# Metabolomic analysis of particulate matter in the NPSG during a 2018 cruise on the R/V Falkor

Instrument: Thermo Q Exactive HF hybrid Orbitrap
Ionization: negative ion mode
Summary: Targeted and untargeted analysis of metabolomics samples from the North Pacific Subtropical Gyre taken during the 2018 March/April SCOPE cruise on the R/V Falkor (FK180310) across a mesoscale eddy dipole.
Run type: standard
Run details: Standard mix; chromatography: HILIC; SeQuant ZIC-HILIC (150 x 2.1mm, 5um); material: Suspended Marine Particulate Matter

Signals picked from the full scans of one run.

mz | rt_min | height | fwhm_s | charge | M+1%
98.024 | 0.09 | 3.9e5 | 6 | - | -
99.019 | 0.09 | 3.4e5 | 6 | - | -
96.008 | 0.09 | 2.8e5 | 5 | - | -
96.910 | 0.09 | 2.7e5 | 8 | - | -
72.992 | 0.09 | 2.0e5 | 9 | - | -
72.008 | 0.09 | 1.5e5 | 6 | - | -
169.051 | 0.09 | 1.4e5 | 5 | - | -
96.959 | 0.14 | 4.2e5 | 19 | - | -
136.891 | 0.14 | 2.7e5 | 10 | - | -
284.867 | 0.14 | 2.1e5 | 10 | - | -
350.839 | 0.14 | 1.7e5 | 6 | - | -
178.902 | 0.16 | 4.3e5 | 6 | - | -
118.926 | 0.16 | 4.3e5 | 12 | - | -
138.909 | 0.16 | 3.5e5 | 8 | - | -
244.875 | 0.16 | 3.1e5 | 7 | - | -
139.937 | 0.16 | 1.6e5 | 14 | - | -
118.917 | 0.16 | 8.3e4 | 4 | - | -
195.905 | 0.17 | 3.9e5 | 22 | - | -
156.920 | 0.17 | 1.3e5 | 9 | - | -
215.074 | 0.17 | 1.2e5 | 12 | - | -
335.172 | 0.17 | 1.2e5 | 13 | - | -
214.080 | 0.17 | 1.0e5 | 16 | - | -
272.884 | 0.17 | 9.9e4 | 10 | - | -
271.119 | 0.17 | 8.9e4 | 7 | - | -
60.967 | 0.19 | 4.9e5 | 5 | - | -
80.964 | 0.19 | 3.1e5 | 28 | - | -
60.978 | 0.19 | 1.2e5 | 8 | - | -
157.086 | 0.19 | 8.9e4 | 8 | - | -
154.942 | 0.21 | 1.3e5 | 8 | - | -
257.103 | 0.21 | 1.2e5 | 11 | - | -
185.154 | 0.22 | 9.1e4 | 13 | - | -
196.903 | 0.24 | 1.1e5 | 10 | - | -
235.119 | 0.24 | 1.0e5 | 12 | - | -
75.008 | 0.25 | 1.9e5 | 34 | - | -
225.089 | 0.27 | 1.5e5 | 7 | - | -
172.062 | 0.27 | 1.5e5 | 10 | - | -
187.062 | 0.27 | 1.2e5 | 33 | - | -
121.028 | 0.27 | 1.1e5 | 12 | - | -
61.017 | 0.29 | 2.3e5 | 11 | - | -
162.066 | 0.30 | 2.6e5 | 10 | - | -
